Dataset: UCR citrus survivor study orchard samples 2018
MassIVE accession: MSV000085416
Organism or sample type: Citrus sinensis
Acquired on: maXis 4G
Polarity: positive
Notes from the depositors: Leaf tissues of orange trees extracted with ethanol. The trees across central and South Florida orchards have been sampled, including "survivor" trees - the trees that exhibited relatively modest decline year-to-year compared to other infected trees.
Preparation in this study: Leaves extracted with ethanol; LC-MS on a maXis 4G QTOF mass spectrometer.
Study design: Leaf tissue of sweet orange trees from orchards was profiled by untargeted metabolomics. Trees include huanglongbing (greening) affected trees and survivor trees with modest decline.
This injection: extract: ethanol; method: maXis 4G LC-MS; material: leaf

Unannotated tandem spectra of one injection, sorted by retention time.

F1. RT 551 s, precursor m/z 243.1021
111.1110=0.036
117.0686=0.061
129.0732=0.055
131.0502=0.384
143.0482=0.036
145.0649=0.061
159.0421=0.149
169.0934=0.042
173.0590=0.121
175.0398=0.151
177.0532=0.064
187.0374=0.229
189.0549=0.807
190.0589=0.080
199.0780=0.061
201.0529=0.193
202.0605=0.050
203.0686=0.062
212.0838=0.073
213.0549=0.085
215.0782=0.037
243.1031=1.000

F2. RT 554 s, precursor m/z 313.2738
81.0726=0.042
83.0899=0.077
85.0976=0.068
95.0852=0.101
125.0316=0.047
125.1055=0.047
131.1087=0.041
191.0335=0.041
215.0351=0.063
231.0269=0.045
239.1495=0.047
239.2403=0.043
252.0900=0.072
253.1421=0.063
259.0991=0.095
267.0041=0.050
271.0979=0.046
285.0288=0.042
295.1078=0.048
299.0613=0.091
302.0541=0.047
313.2753=1.000

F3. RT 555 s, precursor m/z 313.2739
118.0794=0.101
137.0577=0.104
151.1424=0.099
168.0589=0.120
168.0912=0.096
179.0337=0.117
215.0314=0.107
215.1461=0.109
221.2267=0.096
225.0352=0.200
226.0414=0.099
229.0470=0.125
237.1096=0.138
243.0582=0.140
244.1181=0.127
257.0072=0.096
257.0857=0.109
281.0575=0.130
299.0662=0.299
300.0678=0.146
301.0646=0.182
313.2775=1.000

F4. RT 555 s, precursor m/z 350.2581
112.0304=0.278
121.0616=0.286
131.0034=0.233
153.0036=0.293
167.1080=0.233
169.1018=0.218
175.1487=0.263
179.1521=0.293
191.0656=0.226
194.1240=0.353
201.9686=0.218
206.0712=0.308
229.0826=0.241
235.0354=0.406
239.2342=0.278
280.2675=0.241
295.0067=0.286
295.2599=0.248
311.1481=0.263
313.2032=0.271
313.2694=0.519
350.2629=1.000

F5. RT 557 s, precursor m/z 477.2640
133.0640=0.145
165.0221=0.068
177.0178=1.000
179.0297=0.052
189.1271=0.332
191.0375=0.068
195.0275=0.114
196.0263=0.065
229.0914=0.069
233.0810=0.715
234.0855=0.083
251.0674=0.622
252.0653=0.072
307.1087=0.173
363.1721=0.208
365.1394=0.362
366.1416=0.150
419.2380=0.146
421.2024=0.860
422.2063=0.219
475.3018=0.063
477.2678=0.085

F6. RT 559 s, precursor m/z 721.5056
147.0793=0.007
193.0836=0.009
223.0927=0.010
281.1627=0.007
335.2529=0.018
437.1851=0.008
441.3585=0.007
461.7342=0.007
467.2112=0.008
479.3398=0.007
490.2428=0.008
500.8255=0.009
510.8146=0.009
511.8110=0.007
522.4374=0.007
541.3868=0.028
559.3846=0.007
673.1805=0.012
718.1813=0.009
719.4034=0.007
719.5073=0.009
721.5062=1.000

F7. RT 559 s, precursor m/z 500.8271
229.0889=0.017
259.0950=0.027
265.1240=0.017
288.6939=0.016
317.2054=0.026
345.2381=0.032
373.7465=0.090
374.2480=0.031
378.7471=0.019
387.2528=0.016
387.7415=0.028
396.2574=0.021
401.7770=0.019
421.7761=0.018
430.2851=0.039
430.7927=0.055
431.2936=0.017
444.2903=0.025
486.8263=0.031
487.3271=0.034
491.8211=0.034
500.8263=1.000

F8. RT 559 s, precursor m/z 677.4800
154.0848=0.015
173.0339=0.011
183.1174=0.010
302.6921=0.010
307.6814=0.012
309.1999=0.012
317.2108=0.012
346.7043=0.013
349.1449=0.014
369.0741=0.010
373.7473=0.014
374.2475=0.020
389.1532=0.011
430.2744=0.028
435.2795=0.020
487.3125=0.011
500.8269=0.180
501.3304=0.111
501.8264=0.025
512.3395=0.011
554.5194=0.026
677.4790=1.000

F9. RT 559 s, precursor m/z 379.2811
154.0868=0.045
177.1227=0.056
188.0377=0.050
199.1101=0.051
216.2326=0.047
223.0906=0.039
227.1111=0.039
228.0359=0.060
229.0921=0.080
257.0782=0.170
259.1150=0.068
271.0900=0.060
289.1421=0.048
298.7295=0.044
301.1644=0.063
311.1872=0.072
313.1415=0.542
314.1458=0.077
317.1708=0.084
351.1159=0.044
370.1152=0.051
379.2818=1.000

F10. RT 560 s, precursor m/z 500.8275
232.1522=0.011
297.7039=0.012
302.6871=0.010
317.2049=0.028
322.1978=0.012
345.2328=0.016
373.7451=0.049
374.2449=0.020
378.7363=0.020
387.2536=0.010
396.7594=0.010
401.7806=0.018
402.2766=0.011
430.2898=0.043
430.7924=0.020
435.2794=0.016
458.3219=0.014
486.8284=0.050
487.3331=0.026
491.8181=0.023
492.3232=0.012
500.8275=1.000

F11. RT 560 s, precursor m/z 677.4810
229.0865=0.015
297.6993=0.022
317.2026=0.019
322.6920=0.014
323.2017=0.014
331.2051=0.018
373.7440=0.035
402.2702=0.016
486.8304=0.018
487.3364=0.025
500.8267=0.675
501.3278=0.435
501.8263=0.097
502.3334=0.034
503.3311=0.017
511.8251=0.018
677.4801=1.000

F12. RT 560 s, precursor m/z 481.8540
86.0965=1.000
87.1002=0.076
154.1601=0.062
171.1122=0.051
199.1812=0.362
211.1774=0.052
227.1771=0.319
228.1778=0.103
239.1754=0.045
251.0675=0.061
269.0761=0.046
284.1965=0.224
295.2404=0.068
340.2529=0.048
352.2576=0.061
368.7710=0.061
369.2821=0.102
397.2791=0.217
398.2847=0.064
453.3411=0.091
466.3422=0.058
479.3487=0.065
